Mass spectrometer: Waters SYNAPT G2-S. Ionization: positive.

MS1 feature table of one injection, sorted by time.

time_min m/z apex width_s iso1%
12.60 399.249 2.2e2 24 -
12.66 271.152 7.9e2 230 -
12.66 421.150 4.6e2 31 -
12.66 194.129 4.3e2 63 -
12.66 430.390 3.6e2 84 -
12.66 135.004 3.6e2 72 -
12.66 400.218 3.6e2 151 -
12.66 509.198 3.4e2 36 -
12.66 184.111 2.9e2 36 -
12.66 515.289 2.8e2 15 -
12.66 550.627 2.4e2 111 -
12.66 421.234 1.9e2 31 -
12.74 139.099 5.3e2 123 -
12.74 467.206 5.0e2 24 -
12.74 166.109 4.5e2 107 -
12.74 549.194 4.3e2 52 -
12.74 499.151 4.2e2 28 -
12.74 201.112 4.1e2 20 -
12.74 333.154 3.8e2 59 -
12.74 138.092 3.5e2 67 -
12.74 165.139 2.9e2 40 -
12.74 141.103 2.6e2 69 -
12.74 775.623 2.1e2 23 -
12.80 111.092 1.2e3 203 -
12.80 333.095 1.0e3 207 -
12.80 483.177 8.5e2 15 -
12.80 259.116 3.9e2 48 -
12.80 207.112 3.9e2 56 -
12.80 305.158 3.6e2 44 -
12.80 637.246 3.1e2 67 -
12.80 565.232 2.3e2 33 -
12.86 315.178 7.8e2 95 -
12.86 326.378 7.2e2 72 -
12.86 187.095 4.7e2 139 -
12.86 280.096 4.3e2 179 -
12.86 789.639 3.0e2 31 -
12.86 329.192 2.6e2 39 -
12.86 218.131 2.3e2 20 -
12.93 421.146 8.4e2 100 -
12.93 598.832 7.6e2 48 -
12.93 230.248 6.7e2 187 -
12.93 240.005 2.8e2 28 -
12.93 285.206 2.6e2 33 -
12.93 338.285 2.6e2 33 -
12.93 377.179 2.4e2 20 -
12.99 354.286 7.3e2 59 -
12.99 144.081 5.0e2 91 -
12.99 193.131 4.3e2 28 -
12.99 181.095 3.2e2 77 -
12.99 593.219 2.5e2 159 -
12.99 191.118 2.5e2 52 -
13.07 138.103 1.4e3 100 -
13.07 377.121 1.1e3 159 22
13.07 209.140 3.4e2 25 -
13.13 177.114 6.5e2 23 -
13.13 139.123 6.1e2 212 -
13.13 216.130 4.7e2 28 -
13.13 192.113 3.9e2 67 -
13.13 103.076 3.7e2 79 -
13.13 301.141 2.9e2 77 -
13.13 221.164 2.5e2 31 -
13.13 153.067 2.4e2 28 -
13.21 146.981 2.2e3 24 -
13.21 375.214 2.0e3 239 -
13.21 100.113 1.0e3 20 -
13.21 107.061 9.5e2 28 -
13.21 831.686 7.0e2 84 -
13.21 207.124 5.6e2 40 -
13.21 206.141 5.3e2 20 -
13.21 192.125 4.3e2 15 -
13.21 449.199 3.9e2 127 -
13.21 411.862 3.7e2 31 -
13.21 153.103 3.6e2 43 -
13.26 128.144 2.2e3 17 -
13.26 213.112 2.0e3 20 -
13.26 682.796 1.7e3 12 -
13.26 166.098 1.3e3 25 -
13.26 189.114 1.2e3 28 -
13.26 455.122 1.1e3 15 -
13.26 494.807 1.1e3 17 -
13.26 110.072 1.0e3 107 -
13.26 290.075 9.3e2 28 -
13.26 163.098 8.7e2 28 -
13.26 439.151 8.6e2 12 -
13.26 405.172 8.1e2 80 -
13.26 139.915 7.9e2 20 -
13.26 206.886 7.4e2 28 -
13.26 459.179 6.7e2 12 -
13.26 231.122 5.9e2 60 -
13.26 203.130 5.8e2 23 -
13.26 381.111 5.5e2 48 -
13.26 136.087 5.4e2 99 -
13.26 245.137 5.2e2 63 -
13.26 292.072 5.1e2 31 -
13.26 640.816 5.0e2 20 -
13.26 333.151 4.9e2 31 -
13.26 259.916 4.1e2 23 -
13.26 343.875 4.1e2 20 -
13.26 258.139 3.0e2 31 -
13.26 725.296 2.3e2 51 -
13.32 134.072 8.8e2 24 -
13.32 216.923 8.6e2 25 -
13.32 290.847 6.9e2 12 -
13.32 216.126 5.8e2 48 -
13.32 190.098 5.1e2 20 -
13.32 121.040 4.7e2 28 -
13.40 465.172 2.4e3 12 -
13.40 406.173 1.9e3 17 -
13.46 109.970 2.4e3 16 -
13.46 144.993 2.0e3 28 -
13.46 133.064 1.4e3 17 -
13.46 186.901 9.2e2 12 -
13.46 231.908 8.7e2 12 -
13.46 113.941 7.4e2 28 -
13.46 138.963 6.8e2 31 -
13.46 110.977 4.8e2 16 -
13.54 213.889 1.6e3 13 -
13.54 225.911 1.4e3 16 -
13.54 197.918 1.2e3 16 -
13.54 244.918 4.0e2 16 -
13.60 115.979 6.8e2 28 -
13.60 138.959 4.1e2 31 -
13.60 347.816 4.0e2 41 -
13.68 111.969 1.4e3 41 -
13.68 201.957 7.4e2 64 -
13.68 280.870 5.3e2 24 -
13.68 181.073 4.0e2 24 -
13.68 269.875 3.7e2 28 -
13.68 157.898 3.7e2 39 -
13.68 229.859 2.9e2 28 -
13.73 172.978 2.3e3 36 -
13.73 247.893 1.8e3 36 -
13.73 201.888 1.4e3 47 -
13.73 101.940 1.3e3 47 -
13.73 124.957 1.2e3 47 -
13.73 135.993 1.2e3 39 -
13.73 192.923 9.3e2 36 -
13.73 219.898 7.3e2 39 -
13.73 160.964 7.0e2 36 -
13.73 196.410 6.0e2 24 -
13.73 201.866 4.2e2 20 -
13.73 140.970 4.2e2 23 -
13.73 173.869 3.5e2 23 -
13.73 202.895 3.4e2 41 -
13.73 156.967 3.2e2 63 -
13.73 183.958 3.0e2 28 -
13.79 275.888 1.8e3 32 -
13.79 145.930 1.3e3 36 -
13.79 279.865 1.2e3 36 -
13.79 411.757 1.2e3 32 40
13.79 276.885 1.2e3 43 28
13.79 392.815 1.2e3 32 -
13.79 246.863 1.0e3 43 -
13.79 218.868 9.4e2 28 -
13.79 217.860 8.8e2 47 -
13.79 234.863 7.7e2 39 -
13.79 186.957 7.6e2 31 -
13.79 149.956 7.4e2 28 -
13.79 139.963 7.1e2 33 -
13.79 322.890 6.5e2 20 -
13.79 396.792 6.3e2 31 -
13.79 188.938 6.2e2 39 -
13.79 293.857 5.9e2 28 -
13.79 260.888 4.5e2 24 -
13.79 240.392 4.0e2 28 -
13.79 155.959 4.0e2 32 -
13.79 151.946 3.9e2 28 -
13.79 149.928 3.8e2 35 -
13.79 363.790 3.3e2 35 -
13.79 408.788 3.1e2 23 -
13.79 165.923 2.8e2 28 -
13.79 187.405 2.7e2 20 -
13.79 471.790 1.8e2 28 -
13.79 301.888 1.8e2 55 -
13.87 191.941 2.4e3 44 -
13.87 131.951 2.1e3 44 -
13.87 192.949 1.9e3 55 13
13.87 307.860 1.6e3 55 -
13.87 303.884 1.0e3 35 16
13.87 213.923 9.7e2 63 -
13.87 453.785 7.3e2 31 -
13.87 250.954 6.8e2 31 -
13.87 172.862 6.2e2 36 -
13.87 222.960 5.9e2 32 -
13.87 100.933 5.3e2 72 -
13.87 210.932 4.9e2 67 -
13.87 177.902 4.8e2 55 -
13.87 255.943 3.6e2 31 -
13.87 112.977 3.4e2 31 -
13.87 174.878 3.3e2 32 -
13.87 263.904 3.2e2 16 -
13.87 115.940 3.2e2 31 -
13.87 135.945 3.1e2 13 -
13.87 221.912 2.9e2 24 -
13.87 131.967 2.9e2 39 -
13.87 261.921 2.3e2 39 -
13.87 326.869 2.3e2 44 -
13.87 390.820 1.9e2 51 -
13.87 119.089 1.8e2 23 -
13.87 294.894 1.7e2 16 -
13.93 193.917 1.0e3 47 -
13.93 194.928 7.9e2 71 -
13.93 150.915 6.3e2 39 -
13.93 367.828 5.4e2 52 -
13.93 238.937 4.3e2 28 -
13.93 291.862 3.6e2 21 -
13.93 323.833 3.3e2 31 -
13.93 194.938 2.5e2 51 -
13.93 156.960 2.5e2 28 -
13.93 128.951 2.5e2 44 -
13.93 408.855 2.3e2 36 -
13.93 233.911 2.3e2 16 -
13.93 207.944 2.2e2 44 -
13.93 367.892 2.0e2 35 -
13.93 467.809 2.0e2 28 -
14.00 177.967 3.9e2 39 -
14.00 414.266 3.6e2 39 -
14.00 402.809 3.2e2 32 -
14.00 234.943 2.9e2 39 -
14.00 445.802 2.4e2 36 -
14.00 153.920 2.3e2 55 -
14.00 167.056 1.9e2 47 -
14.00 252.872 1.2e2 20 -
14.06 197.900 4.8e2 28 -
14.06 210.939 4.0e2 42 -
14.06 173.932 3.3e2 55 -
14.06 130.978 3.0e2 70 -
14.06 127.973 2.9e2 52 -
14.06 110.961 2.8e2 39 -
14.06 273.894 2.8e2 36 -
14.06 201.927 2.4e2 43 -
14.06 227.950 2.3e2 55 -
14.06 207.109 2.0e2 51 -
14.06 199.944 1.7e2 55 -
14.14 270.910 5.4e2 32 -
14.14 348.886 3.2e2 52 -
14.14 219.925 2.5e2 32 -
14.20 169.907 3.9e2 59 -
14.20 149.961 2.2e2 39 -
14.25 220.925 1.7e2 44 -
14.33 288.921 4.0e2 24 -
14.33 227.939 2.8e2 48 -
14.33 263.902 2.2e2 28 -
14.33 252.828 2.2e2 36 -
14.33 212.941 1.7e2 36 -
14.33 417.874 1.6e2 40 -
14.39 288.101 1.3e2 16 -
14.46 271.906 2.7e2 31 -
14.60 251.896 2.4e2 42 -
14.60 274.890 2.1e2 39 -
14.71 113.952 1.3e2 16 -
